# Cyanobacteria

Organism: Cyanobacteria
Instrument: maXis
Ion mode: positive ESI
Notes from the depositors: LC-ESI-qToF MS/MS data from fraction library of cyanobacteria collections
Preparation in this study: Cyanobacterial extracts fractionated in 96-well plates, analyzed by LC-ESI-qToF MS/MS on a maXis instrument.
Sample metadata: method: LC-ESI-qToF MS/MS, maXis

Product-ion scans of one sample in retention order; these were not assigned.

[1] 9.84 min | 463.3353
MAIN PEAKS [over 20%] | 128.969, 156.981, 226.952, 260.932, 275.150, 310.357, 364.177, 377.194, 393.204, 393.900, 418.247, 420.228, 443.233, 460.293, 460.942, 461.049, 461.165, 461.237

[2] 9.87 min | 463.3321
MAIN PEAKS [over 20%] | 166.089, 189.107, 230.925, 232.129, 259.940, 261.125, 265.960, 266.892, 283.936, 289.099, 309.058, 327.930, 330.240, 349.151, 393.214, 397.228, 421.219, 432.793

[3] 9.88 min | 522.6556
MAIN PEAKS [over 20%] | 117.087, 177.111, 184.895, 226.949, 270.314, 276.949, 309.216, 320.861, 430.908, 441.196, 453.204, 459.559, 488.326, 488.812, 489.331, 519.850, 520.389, 520.595

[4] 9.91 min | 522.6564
MAIN PEAKS [over 20%] | 176.958, 270.277, 271.273, 282.309, 320.865, 327.167, 327.944, 456.238, 464.519, 485.785, 503.307, 512.297, 519.578, 519.610, 519.838, 520.286, 520.341, 520.585

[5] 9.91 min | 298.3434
MAIN PEAKS [over 20%] | 141.964, 184.886, 199.165, 243.116, 257.262, 281.047

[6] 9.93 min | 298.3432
MAIN PEAKS [over 20%] | 147.813, 157.203, 184.889, 210.943, 218.865, 239.235, 251.152, 252.883, 256.168, 258.885, 263.238, 279.163, 281.294, 283.176, 296.164

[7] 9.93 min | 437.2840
MAIN PEAKS [over 20%] | 129.988, 157.081, 185.890, 221.190, 223.088, 298.867, 311.287, 320.859, 352.098, 371.163, 396.206, 434.286, 434.754, 435.210, 435.297

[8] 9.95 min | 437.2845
MAIN PEAKS [over 20%] | 133.981, 143.011, 184.881, 252.892, 278.876, 289.015, 320.861, 353.125, 371.165, 388.841, 407.762, 434.285, 434.364, 435.206, 435.301

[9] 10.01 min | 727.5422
MAIN PEAKS [over 20%] | 184.888, 226.951, 227.954, 242.924, 265.960, 287.120, 325.018, 336.927, 363.938, 465.224, 507.301, 592.804, 598.798, 637.283, 657.371, 692.310, 724.462, 724.545

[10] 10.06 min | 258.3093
MAIN PEAKS [over 20%] | 127.145, 189.086, 196.127, 240.021, 256.269, 256.298

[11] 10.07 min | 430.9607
MAIN PEAKS [over 20%] | 158.963, 226.952, 429.318
OTHER PEAKS [up to 20%] | 228.960, 259.985, 265.971, 287.150, 292.963, 295.886, 310.274, 314.844, 362.925, 363.176, 364.319, 398.237, 415.255, 428.208, 429.166

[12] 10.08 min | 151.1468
MAIN PEAKS [over 20%] | 120.080, 134.095, 134.962, 135.102, 136.106
OTHER PEAKS [up to 20%] | 54.973, 88.051, 89.912, 91.051, 95.057, 104.052, 106.071, 110.956, 121.090, 122.030, 122.057, 122.090, 149.103

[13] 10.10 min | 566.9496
MAIN PEAKS [over 20%] | 158.964, 226.950, 294.937, 295.938, 361.893, 362.923, 430.915, 431.187, 431.923, 496.292, 500.857, 507.564, 526.936, 529.808, 536.562, 564.342, 565.292, 565.347

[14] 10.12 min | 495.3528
MAIN PEAKS [over 20%] | 226.951
OTHER PEAKS [up to 20%] | 155.059, 183.172, 226.988, 270.283, 289.287, 362.923, 447.781, 463.277, 464.224, 464.288, 469.180, 469.796, 480.161, 492.318, 492.551, 493.232, 493.548

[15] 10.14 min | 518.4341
MAIN PEAKS [over 20%] | 133.081, 185.894, 215.132, 229.140, 249.074, 270.308, 271.130, 305.131, 306.130, 310.311, 321.133, 330.843, 361.197, 417.252, 473.318, 474.321, 515.288, 516.508

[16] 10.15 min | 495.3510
MAIN PEAKS [over 20%] | 226.949, 288.917, 362.923, 492.543
OTHER PEAKS [up to 20%] | 158.968, 177.165, 187.092, 227.949, 259.012, 413.289, 430.779, 463.778, 487.817, 492.288, 492.320, 492.796, 493.232, 493.562

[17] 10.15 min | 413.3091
MAIN PEAKS [over 20%] | 155.029, 231.081, 240.892, 247.086, 247.878, 254.802, 267.268, 301.147, 345.149, 349.183, 374.281, 410.467, 411.200, 411.238, 411.341, 411.470

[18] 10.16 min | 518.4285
MAIN PEAKS [over 20%] | 185.905, 190.905, 243.757, 270.314, 295.186, 298.312, 305.131, 317.081, 361.194, 413.260, 441.305, 451.376, 452.375, 455.150, 474.326, 485.295, 503.306, 515.537

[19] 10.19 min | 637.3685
MAIN PEAKS [over 20%] | 226.951, 430.912, 463.212, 478.231, 578.286, 579.291
OTHER PEAKS [up to 20%] | 158.964, 362.923, 460.211, 476.220, 477.231, 498.902, 561.284, 563.278, 577.272, 580.288, 609.275, 619.284

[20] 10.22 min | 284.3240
MAIN PEAKS [over 20%] | 94.945, 129.986, 133.083, 170.960, 215.051, 217.078, 237.170, 239.138, 247.240, 266.284, 282.198, 282.282

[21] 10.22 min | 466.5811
MAIN PEAKS [over 20%] | 198.979, 226.959, 230.114, 239.129, 242.283, 265.723, 265.959, 316.189, 365.165, 420.921, 458.792, 463.282, 463.313, 463.775, 464.212, 464.267, 464.303, 464.782

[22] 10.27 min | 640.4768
MAIN PEAKS [over 20%] | 578.289, 579.294, 637.301, 638.306
OTHER PEAKS [up to 20%] | 166.083, 271.082, 311.286, 382.184, 430.917, 478.231, 479.229, 493.773, 536.232, 561.281, 565.273, 569.326, 595.351, 637.389

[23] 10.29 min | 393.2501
MAIN PEAKS [over 20%] | 149.018, 257.883, 283.942, 325.789, 329.159, 360.918, 391.120, 391.195

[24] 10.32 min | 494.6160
MAIN PEAKS [over 20%] | 155.029, 158.964, 226.949, 227.204, 227.954, 243.294, 268.310, 270.282, 270.310, 284.898, 288.915, 295.312, 359.928, 400.811, 420.899, 491.444, 492.302, 492.549

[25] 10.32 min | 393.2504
MAIN PEAKS [over 20%] | 149.033, 187.013, 193.080, 201.069, 247.123, 272.219, 362.192, 391.191, 391.327

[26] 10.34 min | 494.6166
MAIN PEAKS [over 20%] | 108.079, 171.007, 226.952, 242.245, 243.288, 288.915, 312.326, 329.400, 334.814, 362.935, 393.219, 437.236, 452.877, 489.827, 491.376, 492.358, 492.542, 492.994

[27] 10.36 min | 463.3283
MAIN PEAKS [over 20%] | 132.973, 158.966, 221.133, 226.950, 255.954, 270.316, 270.980, 310.837, 326.069, 329.235, 337.153, 367.167, 393.212, 447.217, 452.277, 461.309

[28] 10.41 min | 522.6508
MAIN PEAKS [over 20%] | 123.091, 177.118, 184.894, 185.891, 385.899, 386.142, 388.851, 389.852, 453.155, 453.805, 464.511, 486.289, 492.800, 498.897, 503.300, 519.319, 520.294, 520.581

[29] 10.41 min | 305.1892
MAIN PEAKS [over 20%] | 137.009, 149.016, 193.133, 243.916, 298.088, 303.107

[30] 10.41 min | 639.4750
MAIN PEAKS [over 20%] | 158.960, 160.974, 255.241, 306.885, 308.907, 333.956, 336.911, 362.924, 366.843, 427.358, 437.154, 560.846, 569.310, 570.317, 570.356, 606.922, 607.373, 637.386

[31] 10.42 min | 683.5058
MAIN PEAKS [over 20%] | 158.962, 162.941, 209.041, 226.949, 227.955, 302.267, 353.218, 394.883, 413.111, 444.956, 473.413, 498.915, 599.357, 613.326, 615.343, 619.264, 637.755, 679.457

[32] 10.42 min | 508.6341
MAIN PEAKS [over 20%] | 192.945, 226.949, 257.295, 284.294, 298.088, 306.900, 311.163, 420.218, 421.222, 421.333, 438.228, 441.772, 443.836, 449.777, 462.429, 489.449, 505.246, 506.432

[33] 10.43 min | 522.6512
MAIN PEAKS [over 20%] | 133.088, 184.888, 185.891, 255.301, 285.110, 315.912, 320.861, 329.011, 337.145, 388.858, 389.249, 456.832, 519.206, 519.293, 519.907, 520.291, 520.330, 520.571

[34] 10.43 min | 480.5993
MAIN PEAKS [over 20%] | 243.288, 257.309, 265.956, 270.315, 296.908, 342.051, 345.919, 355.281, 393.204, 410.156, 415.273, 417.872, 418.857, 423.156, 435.222, 440.171, 441.301, 442.240

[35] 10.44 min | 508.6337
MAIN PEAKS [over 20%] | 88.958, 176.829, 199.096, 226.949, 231.102, 232.086, 254.152, 256.300, 259.111, 318.794, 325.347, 404.805, 406.717, 439.253, 475.272, 505.263, 506.136, 506.776

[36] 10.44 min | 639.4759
MAIN PEAKS [over 20%] | 90.975, 133.083, 205.087, 226.948, 239.089, 277.150, 287.153, 294.943, 320.894, 345.090, 362.932, 378.907, 393.212, 466.323, 470.250, 636.289, 637.396, 637.446

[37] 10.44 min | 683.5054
MAIN PEAKS [over 20%] | 150.126, 215.117, 226.950, 233.930, 252.879, 255.228, 269.871, 273.139, 311.960, 318.191, 342.861, 430.919, 495.263, 511.801, 613.334, 614.342, 681.428, 681.501

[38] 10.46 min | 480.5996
MAIN PEAKS [over 20%] | 107.965, 129.923, 129.988, 188.103, 229.770, 231.093, 247.202, 249.130, 254.274, 257.294, 412.957, 413.300, 441.300, 442.323, 452.483, 464.516, 472.811, 477.791

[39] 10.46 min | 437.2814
MAIN PEAKS [over 20%] | 184.891, 252.879, 268.930, 303.111, 320.857, 329.245, 356.193, 366.107, 412.241, 421.214, 434.325, 434.744, 435.142, 435.230, 435.285

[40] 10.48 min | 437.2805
MAIN PEAKS [over 20%] | 158.963, 173.136, 184.886, 258.039, 286.805, 320.863, 325.078, 337.119, 372.263, 382.101, 434.293, 435.215, 435.280, 435.363, 435.770

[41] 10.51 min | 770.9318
MAIN PEAKS [over 20%] | 158.961, 226.951, 362.925, 430.917, 566.888, 634.878
OTHER PEAKS [up to 20%] | 265.961, 292.237, 294.936, 297.986, 365.134, 456.876, 498.900, 636.880, 639.421, 702.872, 767.543, 769.426

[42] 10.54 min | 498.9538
MAIN PEAKS [over 20%] | 226.950, 495.568
OTHER PEAKS [up to 20%] | 158.967, 166.086, 179.120, 184.889, 257.263, 362.922, 411.271, 430.918, 463.275, 495.246, 495.532, 496.254, 496.536, 496.567, 497.265, 497.306

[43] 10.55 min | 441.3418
MAIN PEAKS [over 20%] | 152.156, 226.950, 238.904, 271.127, 306.893, 315.115, 365.278, 373.196, 399.232, 417.209, 420.217, 438.238, 438.308, 438.811, 438.886, 439.280, 439.348, 439.765

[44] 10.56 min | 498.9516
MAIN PEAKS [over 20%] | 158.963, 226.951, 496.562
OTHER PEAKS [up to 20%] | 119.088, 227.951, 259.111, 277.255, 294.940, 357.140, 430.902, 433.215, 440.221, 452.481, 453.466, 495.570, 496.229, 496.331, 497.297

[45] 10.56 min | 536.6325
MAIN PEAKS [over 20%] | 129.986, 144.939, 214.120, 243.114, 256.266, 264.255, 265.960, 269.312, 278.805, 284.291, 351.376, 362.913, 401.935, 492.557, 516.552, 520.499, 534.284, 534.326

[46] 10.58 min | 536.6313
MAIN PEAKS [over 20%] | 226.949, 265.959, 284.296, 401.933, 401.969, 402.819, 439.251, 453.789, 494.525, 520.506
OTHER PEAKS [up to 20%] | 123.117, 129.987, 300.999, 301.068, 362.920, 453.887, 471.819, 492.541

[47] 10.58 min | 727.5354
MAIN PEAKS [over 20%] | 171.987, 189.104, 226.954, 243.115, 265.959, 281.006, 288.930, 311.220, 320.860, 430.921, 454.877, 456.910, 458.754, 524.817, 685.382, 723.562, 724.519, 725.190

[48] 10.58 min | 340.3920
MAIN PEAKS [over 20%] | 167.072, 177.118, 187.049, 224.877, 265.246, 271.131, 273.147, 275.956, 295.980, 323.169, 338.258

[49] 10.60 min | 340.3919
MAIN PEAKS [over 20%] | 162.901, 162.998, 179.099, 184.884, 191.090, 224.874, 266.268, 270.997, 277.210, 311.129, 316.122, 316.996, 323.169, 326.181, 327.195, 328.207, 338.151, 338.348

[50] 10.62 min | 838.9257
MAIN PEAKS [over 20%] | 158.962, 226.951, 294.943, 362.926, 430.910, 441.295, 566.887, 634.873, 702.863
OTHER PEAKS [up to 20%] | 203.969, 265.979, 318.876, 431.916, 498.899, 553.889, 703.877, 770.850, 835.935

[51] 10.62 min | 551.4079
MAIN PEAKS [over 20%] | 162.941, 199.102, 226.943, 232.125, 243.121, 254.187, 339.169, 349.239, 370.863, 411.196, 445.808, 464.752, 466.254, 481.263, 503.235, 519.265, 521.153, 548.624

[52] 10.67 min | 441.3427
MAIN PEAKS [over 20%] | 173.074, 184.894, 202.089, 235.128, 286.102, 287.143, 306.887, 315.154, 363.297, 371.159, 371.190, 375.253, 420.770, 427.318, 438.240, 438.510, 439.239, 439.516

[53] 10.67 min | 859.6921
MAIN PEAKS [over 20%] | 441.297, 442.300
OTHER PEAKS [up to 20%] | 226.953, 269.241, 304.833, 356.172, 362.926, 430.933, 441.398, 442.381, 443.301, 456.260, 482.325, 558.823, 592.796, 660.800, 684.762, 788.925

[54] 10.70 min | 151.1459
MAIN PEAKS [over 20%] | 120.082, 134.098, 135.103
OTHER PEAKS [up to 20%] | 91.063, 106.062, 118.059, 122.058, 128.083, 135.124, 136.106, 149.072, 149.123

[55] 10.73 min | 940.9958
MAIN PEAKS [over 20%] | 226.951, 362.930, 522.599, 523.600
OTHER PEAKS [up to 20%] | 135.005, 152.144, 158.962, 197.973, 283.983, 325.060, 362.967, 441.292, 498.885, 523.692, 525.398, 537.926, 548.849, 571.962

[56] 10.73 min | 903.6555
MAIN PEAKS [over 20%] | 226.951, 362.927, 770.854
OTHER PEAKS [up to 20%] | 158.960, 200.960, 222.957, 265.972, 292.965, 356.969, 430.915, 456.834, 480.551, 482.525, 483.525, 498.906, 634.873, 702.873, 735.892

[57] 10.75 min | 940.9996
MAIN PEAKS [over 20%] | 226.952, 362.926, 522.594, 523.603
OTHER PEAKS [up to 20%] | 156.985, 265.962, 330.902, 424.481, 498.909, 508.585, 520.581, 524.603, 566.889, 634.870, 635.892, 787.551, 872.768, 875.786

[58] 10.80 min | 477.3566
MAIN PEAKS [over 20%] | 133.092, 135.002, 184.886, 217.107, 244.999, 265.165, 295.074, 306.130, 337.157, 361.868, 371.159, 418.972, 439.296, 441.250, 459.289, 474.515, 475.290, 475.473

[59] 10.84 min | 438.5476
MAIN PEAKS [over 20%] | 127.112, 127.148, 181.107, 184.892, 199.096, 214.264, 216.925, 242.287, 243.283, 301.061, 315.156, 331.173, 331.199, 371.150, 393.209, 419.241, 420.986, 426.495

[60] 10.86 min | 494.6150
MAIN PEAKS [over 20%] | 158.962, 226.951, 241.238, 294.938, 362.921, 447.243, 455.311, 456.321, 492.296, 492.550
OTHER PEAKS [up to 20%] | 177.113, 195.984, 227.955, 242.247, 294.793, 417.739, 438.271, 492.788

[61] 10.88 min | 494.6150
MAIN PEAKS [over 20%] | 158.964, 226.951, 242.241, 242.279, 243.938, 252.880, 271.324, 287.215, 319.803, 427.272, 428.291, 453.173, 455.310, 456.334, 463.274, 487.823, 492.274, 492.798

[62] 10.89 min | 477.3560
MAIN PEAKS [over 20%] | 149.019, 158.966, 202.962, 268.305, 270.977, 271.007, 288.031, 339.031, 411.258, 433.328, 441.280, 441.343, 442.270, 474.349, 474.498, 475.276, 475.320, 475.769

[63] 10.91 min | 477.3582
MAIN PEAKS [over 20%] | 135.007, 165.014, 185.886, 227.202, 242.279, 271.984, 283.259, 293.180, 337.150, 341.170, 360.893, 362.892, 381.404, 430.071, 441.765, 445.071, 475.092, 475.800

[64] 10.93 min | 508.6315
MAIN PEAKS [over 20%] | 226.960, 256.305, 441.291, 442.303, 506.526
OTHER PEAKS [up to 20%] | 94.063, 194.936, 271.315, 272.319, 287.154, 306.886, 371.180, 378.986, 498.317, 505.552, 505.843, 506.308, 507.016

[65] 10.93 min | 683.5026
MAIN PEAKS [over 20%] | 136.107, 140.958, 158.963, 184.889, 216.917, 226.951, 273.164, 311.948, 371.712, 441.305, 476.216, 537.914, 566.901, 613.344, 615.346, 636.789, 654.845, 680.455

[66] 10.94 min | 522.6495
MAIN PEAKS [over 20%] | 184.887, 188.101, 252.875, 270.314, 282.308, 293.776, 320.865, 388.850, 455.315, 487.291, 515.843, 520.586
OTHER PEAKS [up to 20%] | 98.985, 108.079, 268.280, 429.995, 456.323, 478.319

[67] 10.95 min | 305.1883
MAIN PEAKS [over 20%] | 129.986, 154.888, 185.886, 221.992, 238.901, 248.136, 257.171, 261.899, 303.102, 303.153

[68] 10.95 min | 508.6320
MAIN PEAKS [over 20%] | 339.147, 439.254, 441.302, 450.818, 464.521, 469.220
OTHER PEAKS [up to 20%] | 182.889, 184.889, 215.092, 229.077, 252.891, 256.297, 284.324, 359.091, 411.810, 463.299, 471.803, 479.251

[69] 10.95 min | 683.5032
MAIN PEAKS [over 20%] | 150.125, 151.127, 158.969, 226.952, 241.999, 242.926, 251.163, 265.962, 280.973, 343.009, 363.930, 379.857, 413.010, 447.910, 502.968, 560.225, 614.348, 679.490

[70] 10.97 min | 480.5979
MAIN PEAKS [over 20%] | 254.282, 441.298, 442.302
OTHER PEAKS [up to 20%] | 149.019, 174.937, 213.181, 251.100, 254.143, 271.318, 365.184, 403.734, 411.229, 441.375, 443.310, 474.818, 475.317, 477.493, 478.228

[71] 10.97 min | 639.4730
MAIN PEAKS [over 20%] | 118.010, 135.007, 199.090, 227.952, 238.905, 243.168, 255.232, 362.932, 364.931, 431.930, 432.926, 553.305, 570.328, 571.871, 636.380, 637.338, 637.380, 637.400

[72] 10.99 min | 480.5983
MAIN PEAKS [over 20%] | 413.274, 441.296, 442.299
OTHER PEAKS [up to 20%] | 201.002, 210.122, 230.912, 242.280, 256.305, 257.300, 270.984, 284.946, 288.136, 290.186, 333.710, 335.173, 397.149, 406.486, 478.307

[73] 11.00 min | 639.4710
MAIN PEAKS [over 20%] | 108.104, 133.086, 158.961, 177.105, 199.086, 226.946, 253.015, 287.151, 331.159, 431.926, 447.918, 502.836, 504.966, 542.070, 553.291, 569.308, 602.531, 637.261

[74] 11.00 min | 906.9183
MAIN PEAKS [over 20%] | 226.951, 294.938, 634.882, 903.566
OTHER PEAKS [up to 20%] | 158.964, 253.066, 265.959, 362.922, 430.915, 494.569, 498.894, 566.892, 669.026, 702.878, 703.862, 770.851, 771.846, 904.569
